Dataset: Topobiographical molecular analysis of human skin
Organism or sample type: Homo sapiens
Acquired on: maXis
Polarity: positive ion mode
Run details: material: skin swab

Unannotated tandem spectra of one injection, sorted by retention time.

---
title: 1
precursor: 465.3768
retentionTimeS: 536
peaks:
- [109.099, 71]
- [119.080, 82]
- [163.113, 75]
- [197.091, 71]
- [239.145, 71]
- [243.937, 71]
- [279.154, 68]
- [356.212, 71]
- [375.294, 89]
- [385.273, 68]
- [460.278, 89]
- [463.346, 100]

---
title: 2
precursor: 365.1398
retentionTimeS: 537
peaks:
- [101.057, 2]
- [149.029, 2]
- [159.967, 2]
- [163.075, 3]
- [170.080, 2]
- [243.101, 4]
- [247.243, 2]
- [299.268, 2]
- [319.275, 3]
- [347.160, 3]
- [363.150, 2]
- [363.208, 2]
- [363.279, 2]
- [365.135, 100]

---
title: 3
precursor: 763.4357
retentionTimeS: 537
peaks:
- [213.136, 7]
- [239.091, 10]
- [241.215, 7]
- [249.157, 7]
- [283.116, 8]
- [283.263, 7]
- [365.788, 7]
- [643.475, 28]
- [644.474, 19]
- [662.486, 8]
- [663.489, 8]
- [721.537, 7]
- [761.557, 9]
- [763.427, 100]

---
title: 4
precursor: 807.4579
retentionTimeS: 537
peaks:
- [137.106, 6]
- [145.106, 7]
- [279.719, 7]
- [291.221, 6]
- [366.140, 8]
- [687.498, 25]
- [688.510, 10]
- [708.502, 10]
- [787.849, 8]
- [804.565, 8]
- [804.859, 7]
- [805.513, 6]
- [805.583, 6]
- [807.450, 100]

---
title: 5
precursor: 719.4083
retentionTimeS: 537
peaks:
- [177.088, 9]
- [184.891, 8]
- [217.198, 8]
- [223.071, 8]
- [239.087, 12]
- [283.271, 9]
- [445.298, 8]
- [485.336, 9]
- [552.338, 10]
- [599.444, 15]
- [600.452, 10]
- [702.687, 8]
- [716.523, 10]
- [719.401, 100]

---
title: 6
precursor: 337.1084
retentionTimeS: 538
peaks:
- [110.067, 5]
- [119.084, 5]
- [127.144, 5]
- [162.910, 5]
- [198.178, 5]
- [337.105, 100]

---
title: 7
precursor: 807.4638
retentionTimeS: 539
peaks:
- [117.090, 46]
- [155.131, 28]
- [163.108, 30]
- [214.150, 30]
- [251.238, 32]
- [295.264, 42]
- [327.764, 39]
- [565.422, 30]
- [593.359, 30]
- [627.873, 31]
- [634.511, 30]
- [643.487, 31]
- [687.505, 100]
- [805.662, 31]

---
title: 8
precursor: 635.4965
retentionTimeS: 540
peaks:
- [115.111, 8]
- [117.091, 6]
- [118.107, 5]
- [125.098, 6]
- [173.156, 9]
- [231.195, 8]
- [269.718, 6]
- [405.320, 5]
- [497.380, 5]
- [626.977, 17]
- [627.482, 14]
- [627.979, 6]
- [633.556, 7]
- [635.490, 100]

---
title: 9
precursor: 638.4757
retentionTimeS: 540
peaks:
- [115.111, 11]
- [117.091, 10]
- [173.153, 18]
- [233.175, 10]
- [301.212, 9]
- [327.766, 13]
- [369.258, 9]
- [626.976, 13]
- [627.477, 15]
- [627.977, 12]
- [635.492, 59]
- [635.992, 100]
- [636.491, 35]
- [638.466, 61]

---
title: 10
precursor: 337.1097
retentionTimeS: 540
peaks:
- [267.151, 6]
- [271.215, 7]
- [335.180, 6]
- [337.106, 100]

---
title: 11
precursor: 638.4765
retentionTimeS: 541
peaks:
- [115.113, 12]
- [117.092, 9]
- [173.154, 24]
- [175.135, 8]
- [231.195, 8]
- [328.264, 6]
- [626.976, 19]
- [627.475, 22]
- [627.975, 10]
- [629.443, 6]
- [635.490, 94]
- [635.991, 71]
- [636.491, 51]
- [638.469, 100]

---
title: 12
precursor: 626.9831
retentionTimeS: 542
peaks:
- [115.114, 24]
- [117.091, 16]
- [173.152, 58]
- [231.195, 26]
- [233.176, 20]
- [243.173, 18]
- [269.716, 15]
- [272.190, 16]
- [290.234, 13]
- [298.741, 23]
- [327.760, 24]
- [624.467, 21]
- [625.452, 13]
- [626.978, 100]

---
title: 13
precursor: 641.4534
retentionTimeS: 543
peaks:
- [115.112, 6]
- [173.152, 10]
- [214.155, 3]
- [231.193, 3]
- [301.218, 3]
- [371.237, 2]
- [629.448, 8]
- [629.956, 10]
- [630.462, 4]
- [637.966, 79]
- [638.469, 100]
- [638.969, 57]
- [639.469, 17]
- [641.448, 26]

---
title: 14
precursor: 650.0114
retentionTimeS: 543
peaks:
- [115.110, 22]
- [165.087, 15]
- [173.154, 13]
- [338.111, 22]
- [370.315, 15]
- [392.235, 14]
- [640.990, 17]
- [641.484, 18]
- [645.420, 15]
- [646.472, 41]
- [646.960, 34]
- [647.555, 14]
- [648.434, 48]
- [650.002, 100]

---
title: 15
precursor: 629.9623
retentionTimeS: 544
peaks:
- [115.112, 56]
- [173.153, 96]
- [174.158, 25]
- [214.156, 32]
- [231.196, 55]
- [233.174, 44]
- [243.176, 31]
- [269.718, 25]
- [298.741, 28]
- [299.245, 30]
- [626.978, 69]
- [627.480, 100]
- [627.979, 53]
- [629.953, 52]

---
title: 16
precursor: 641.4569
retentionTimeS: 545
peaks:
- [115.111, 5]
- [173.154, 7]
- [174.158, 3]
- [214.154, 5]
- [231.195, 5]
- [243.177, 4]
- [301.215, 5]
- [629.455, 4]
- [629.955, 5]
- [637.968, 93]
- [638.470, 100]
- [638.970, 61]
- [639.473, 18]
- [641.448, 24]

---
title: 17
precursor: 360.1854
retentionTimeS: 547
peaks:
- [105.034, 21]
- [107.967, 10]
- [163.075, 100]
- [164.075, 13]
- [165.075, 4]
- [177.094, 4]
- [192.949, 4]
- [226.957, 5]
- [231.917, 4]
- [289.174, 5]
- [310.183, 4]
- [319.179, 4]

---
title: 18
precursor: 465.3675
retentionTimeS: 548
peaks:
- [104.056, 11]
- [107.968, 9]
- [158.960, 9]
- [183.216, 10]
- [205.123, 8]
- [207.210, 8]
- [249.138, 8]
- [256.179, 8]
- [267.148, 9]
- [279.277, 11]
- [299.302, 8]
- [450.347, 8]
- [451.367, 9]
- [465.371, 100]

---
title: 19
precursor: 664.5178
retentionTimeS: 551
peaks:
- [117.090, 42]
- [173.159, 20]
- [175.149, 12]
- [291.213, 14]
- [327.746, 14]
- [600.913, 14]
- [655.922, 16]
- [656.002, 13]
- [656.985, 13]
- [658.210, 15]
- [660.513, 23]
- [661.479, 14]
- [661.571, 32]
- [664.510, 100]

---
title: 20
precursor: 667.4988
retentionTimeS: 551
peaks:
- [117.090, 15]
- [232.210, 15]
- [233.178, 14]
- [327.762, 16]
- [369.347, 11]
- [446.309, 13]
- [656.000, 29]
- [656.501, 12]
- [656.992, 13]
- [658.480, 14]
- [659.014, 13]
- [664.506, 100]
- [665.012, 66]
- [665.512, 53]

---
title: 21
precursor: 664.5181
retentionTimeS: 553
peaks:
- [115.111, 4]
- [117.091, 4]
- [173.154, 6]
- [175.132, 4]
- [231.197, 4]
- [233.175, 6]
- [298.740, 3]
- [655.997, 7]
- [656.497, 10]
- [657.002, 6]
- [657.985, 2]
- [658.472, 5]
- [658.984, 4]
- [664.511, 100]

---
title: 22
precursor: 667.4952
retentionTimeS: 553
peaks:
- [115.111, 9]
- [173.153, 15]
- [175.135, 11]
- [231.196, 5]
- [243.177, 5]
- [327.760, 4]
- [656.003, 14]
- [656.495, 15]
- [657.000, 7]
- [657.505, 4]
- [664.513, 100]
- [665.013, 95]
- [665.516, 49]
- [667.488, 80]

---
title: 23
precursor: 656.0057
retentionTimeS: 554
peaks:
- [115.111, 17]
- [117.089, 19]
- [173.154, 55]
- [174.145, 12]
- [231.197, 26]
- [233.174, 14]
- [269.718, 30]
- [289.240, 13]
- [309.280, 16]
- [327.759, 19]
- [347.279, 14]
- [414.830, 18]
- [639.588, 18]
- [656.000, 100]

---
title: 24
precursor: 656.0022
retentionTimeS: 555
peaks:
- [115.112, 36]
- [117.090, 38]
- [173.153, 99]
- [174.158, 24]
- [175.133, 25]
- [231.195, 46]
- [269.719, 25]
- [289.235, 17]
- [298.743, 23]
- [299.242, 22]
- [309.282, 39]
- [385.796, 17]
- [405.317, 18]
- [655.997, 100]

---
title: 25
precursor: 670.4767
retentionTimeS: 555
peaks:
- [115.113, 2]
- [117.092, 2]
- [173.153, 4]
- [214.156, 4]
- [243.177, 3]
- [301.721, 3]
- [369.257, 2]
- [658.471, 4]
- [658.975, 4]
- [659.479, 4]
- [666.989, 71]
- [667.490, 100]
- [667.990, 42]
- [668.491, 14]

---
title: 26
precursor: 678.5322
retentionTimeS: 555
peaks:
- [117.090, 9]
- [173.151, 15]
- [247.168, 10]
- [280.288, 9]
- [337.110, 9]
- [365.132, 16]
- [552.338, 9]
- [663.458, 18]
- [664.454, 10]
- [674.969, 30]
- [675.469, 24]
- [675.980, 33]
- [676.738, 9]
- [678.523, 100]

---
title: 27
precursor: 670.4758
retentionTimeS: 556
peaks:
- [115.113, 2]
- [173.154, 7]
- [185.132, 2]
- [214.154, 3]
- [243.177, 3]
- [272.197, 3]
- [658.474, 4]
- [658.978, 5]
- [659.472, 5]
- [666.991, 58]
- [667.491, 100]
- [667.991, 41]
- [668.493, 14]
- [670.469, 16]

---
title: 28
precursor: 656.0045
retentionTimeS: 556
peaks:
- [115.112, 27]
- [173.153, 42]
- [175.129, 13]
- [231.196, 19]
- [233.174, 18]
- [269.722, 18]
- [289.238, 12]
- [298.740, 20]
- [299.245, 16]
- [301.224, 13]
- [327.765, 23]
- [336.763, 15]
- [405.323, 12]
- [655.997, 100]

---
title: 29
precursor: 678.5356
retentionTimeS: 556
peaks:
- [115.110, 8]
- [255.232, 8]
- [280.188, 9]
- [337.109, 10]
- [365.136, 14]
- [366.138, 14]
- [495.263, 9]
- [656.494, 8]
- [664.465, 19]
- [674.969, 14]
- [675.481, 24]
- [675.975, 16]
- [676.482, 17]
- [678.529, 100]

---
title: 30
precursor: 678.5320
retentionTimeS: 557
peaks:
- [173.153, 16]
- [175.131, 19]
- [337.102, 21]
- [366.138, 15]
- [663.450, 28]
- [666.957, 14]
- [670.018, 16]
- [674.971, 24]
- [675.478, 26]
- [675.586, 24]
- [675.632, 21]
- [675.978, 44]
- [676.988, 21]
- [678.525, 100]

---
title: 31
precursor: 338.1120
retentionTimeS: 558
peaks:
- [97.105, 100]
- [116.987, 83]
- [151.096, 78]
- [152.012, 100]
- [177.089, 83]
- [200.863, 83]
- [207.917, 100]
- [335.177, 100]
- [335.217, 83]

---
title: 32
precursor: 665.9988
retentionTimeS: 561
peaks:
- [115.111, 53]
- [117.091, 41]
- [173.154, 100]
- [174.157, 13]
- [231.194, 32]
- [233.174, 37]
- [289.237, 17]
- [298.741, 23]
- [327.760, 21]
- [656.000, 88]
- [656.493, 58]
- [657.000, 26]
- [658.474, 12]
- [658.976, 13]

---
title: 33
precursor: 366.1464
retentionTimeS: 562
peaks:
- [109.105, 100]
- [136.104, 86]
- [145.097, 100]
- [165.005, 86]
- [216.923, 91]
- [243.101, 64]
- [283.151, 100]
- [348.242, 68]

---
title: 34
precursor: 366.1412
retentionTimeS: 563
peaks:
- [107.968, 16]
- [151.097, 12]
- [184.893, 13]
- [203.138, 11]
- [215.056, 11]
- [243.098, 11]
- [284.809, 15]
- [301.130, 11]
- [323.166, 11]
- [366.137, 100]

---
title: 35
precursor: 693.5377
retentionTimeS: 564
peaks:
- [115.111, 12]
- [117.091, 7]
- [173.154, 9]
- [174.159, 10]
- [175.132, 8]
- [264.269, 7]
- [429.291, 8]
- [447.287, 8]
- [677.664, 7]
- [685.016, 9]
- [685.519, 8]
- [691.508, 8]
- [691.584, 8]
- [693.531, 100]

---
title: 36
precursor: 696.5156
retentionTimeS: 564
peaks:
- [115.111, 11]
- [173.154, 13]
- [174.152, 9]
- [233.176, 11]
- [289.238, 14]
- [678.669, 8]
- [685.008, 9]
- [686.027, 10]
- [693.532, 74]
- [693.594, 11]
- [694.033, 100]
- [694.531, 45]
- [694.612, 13]
- [696.508, 44]

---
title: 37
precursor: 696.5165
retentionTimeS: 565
peaks:
- [115.076, 7]
- [115.113, 9]
- [117.091, 6]
- [173.153, 23]
- [328.272, 6]
- [427.310, 7]
- [685.020, 12]
- [685.518, 8]
- [686.035, 5]
- [686.524, 6]
- [693.532, 100]
- [694.035, 72]
- [694.536, 39]
- [696.512, 52]

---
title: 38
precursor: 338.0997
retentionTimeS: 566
peaks:
- [141.000, 79]
- [153.033, 68]
- [214.971, 100]
- [237.132, 68]

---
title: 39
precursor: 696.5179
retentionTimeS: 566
peaks:
- [115.112, 8]
- [117.090, 5]
- [173.154, 11]
- [327.759, 5]
- [685.024, 11]
- [685.516, 7]
- [686.024, 4]
- [687.494, 4]
- [687.999, 4]
- [688.511, 3]
- [693.534, 100]
- [694.034, 96]
- [694.534, 46]
- [696.512, 70]

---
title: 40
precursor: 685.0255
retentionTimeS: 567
peaks:
- [115.112, 50]
- [173.153, 100]
- [231.197, 51]
- [233.176, 46]
- [243.178, 29]
- [269.246, 33]
- [269.719, 40]
- [270.716, 27]
- [289.235, 32]
- [327.761, 29]
- [330.242, 26]
- [356.781, 27]
- [414.813, 25]
- [681.535, 25]

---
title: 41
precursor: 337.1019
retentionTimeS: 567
peaks:
- [77.104, 8]
- [184.890, 5]
- [251.138, 7]
- [335.184, 15]
- [337.106, 100]

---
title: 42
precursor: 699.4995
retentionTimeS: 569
peaks:
- [115.112, 4]
- [173.154, 3]
- [174.156, 3]
- [214.155, 2]
- [231.194, 2]
- [272.195, 3]
- [687.495, 3]
- [687.995, 3]
- [688.495, 2]
- [696.011, 67]
- [696.511, 100]
- [697.014, 58]
- [697.512, 18]
- [699.490, 22]

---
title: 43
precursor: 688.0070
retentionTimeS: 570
peaks:
- [115.111, 23]
- [117.091, 38]
- [173.152, 100]
- [231.195, 50]
- [232.202, 23]
- [233.174, 43]
- [269.720, 22]
- [289.236, 45]
- [327.764, 33]
- [328.266, 25]
- [356.776, 20]
- [685.015, 87]
- [685.513, 100]
- [686.020, 66]

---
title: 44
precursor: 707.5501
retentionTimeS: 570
peaks:
- [365.135, 67]
- [366.139, 16]
- [439.215, 15]
- [551.314, 16]
- [607.381, 19]
- [690.696, 16]
- [699.031, 25]
- [703.994, 48]
- [704.495, 36]
- [704.569, 19]
- [705.011, 30]
- [705.507, 43]
- [705.607, 32]
- [707.548, 100]

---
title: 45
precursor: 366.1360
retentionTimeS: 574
peaks:
- [162.043, 17]
- [229.095, 15]
- [318.246, 15]
- [366.141, 100]

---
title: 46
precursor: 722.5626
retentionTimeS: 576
peaks:
- [97.065, 11]
- [117.093, 13]
- [149.133, 8]
- [173.164, 9]
- [177.091, 8]
- [271.238, 10]
- [587.479, 10]
- [714.076, 11]
- [719.478, 13]
- [719.521, 11]
- [719.612, 16]
- [719.887, 10]
- [720.616, 9]
- [722.552, 100]

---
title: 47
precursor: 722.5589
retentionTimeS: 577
peaks:
- [115.113, 7]
- [117.089, 9]
- [123.942, 6]
- [147.115, 5]
- [173.155, 9]
- [231.194, 11]
- [269.718, 6]
- [469.313, 5]
- [547.382, 5]
- [714.039, 5]
- [717.025, 6]
- [719.061, 6]
- [719.603, 15]
- [722.550, 100]

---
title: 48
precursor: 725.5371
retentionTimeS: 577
peaks:
- [98.069, 7]
- [117.091, 10]
- [173.154, 15]
- [231.200, 11]
- [298.738, 8]
- [612.440, 7]
- [705.509, 8]
- [714.044, 11]
- [714.517, 8]
- [722.551, 76]
- [723.050, 100]
- [723.190, 8]
- [723.555, 44]
- [725.532, 58]

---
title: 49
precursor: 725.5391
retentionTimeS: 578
peaks:
- [115.113, 9]
- [117.093, 6]
- [173.155, 7]
- [174.154, 5]
- [231.195, 5]
- [233.176, 6]
- [685.434, 5]
- [714.028, 6]
- [714.547, 9]
- [722.319, 5]
- [722.553, 100]
- [723.054, 95]
- [723.553, 40]
- [725.530, 58]

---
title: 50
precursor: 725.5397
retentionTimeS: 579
peaks:
- [115.112, 10]
- [117.093, 5]
- [173.154, 22]
- [174.157, 4]
- [175.134, 4]
- [231.194, 3]
- [233.175, 4]
- [714.042, 5]
- [714.536, 6]
- [715.047, 4]
- [722.553, 93]
- [723.053, 100]
- [723.555, 41]
- [725.532, 54]

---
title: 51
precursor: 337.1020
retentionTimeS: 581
peaks:
- [107.068, 7]
- [111.116, 6]
- [157.101, 6]
- [201.114, 6]
- [217.040, 5]
- [319.076, 6]
- [323.227, 7]
- [335.121, 5]
- [335.187, 4]
- [335.239, 5]
- [337.104, 100]

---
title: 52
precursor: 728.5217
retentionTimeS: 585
peaks:
- [115.111, 7]
- [173.152, 7]
- [231.195, 4]
- [233.176, 4]
- [272.194, 4]
- [283.262, 3]
- [313.192, 3]
- [369.251, 5]
- [371.238, 5]
- [724.559, 5]
- [725.030, 77]
- [725.530, 100]
- [726.034, 66]
- [726.532, 18]

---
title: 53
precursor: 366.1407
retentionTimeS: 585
peaks:
- [115.115, 12]
- [145.097, 11]
- [152.098, 11]
- [161.133, 10]
- [189.025, 12]
- [199.030, 12]
- [243.099, 12]
- [252.119, 16]
- [324.320, 9]
- [366.142, 100]

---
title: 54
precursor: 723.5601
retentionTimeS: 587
peaks:
- [99.082, 6]
- [115.076, 7]
- [115.112, 17]
- [117.091, 13]
- [173.155, 25]
- [175.134, 8]
- [231.198, 11]
- [233.176, 6]
- [714.036, 22]
- [714.535, 7]
- [715.041, 7]
- [721.318, 8]
- [721.516, 6]
- [723.555, 100]

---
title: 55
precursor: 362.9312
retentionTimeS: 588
peaks:
- [105.034, 68]
- [129.988, 25]
- [133.085, 25]
- [158.963, 23]
- [163.074, 100]
- [164.079, 17]
- [192.949, 31]
- [195.971, 24]
- [235.912, 29]
- [319.286, 31]

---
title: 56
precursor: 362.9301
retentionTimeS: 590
peaks:
- [105.034, 36]
- [158.965, 54]
- [163.077, 100]
- [197.058, 29]
- [226.951, 49]
- [315.196, 31]
- [360.186, 33]

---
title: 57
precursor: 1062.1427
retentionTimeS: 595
peaks:
- [112.087, 21]
- [141.114, 100]
- [142.118, 17]
- [288.925, 4]
- [554.115, 5]
- [683.718, 4]
- [1059.970, 4]
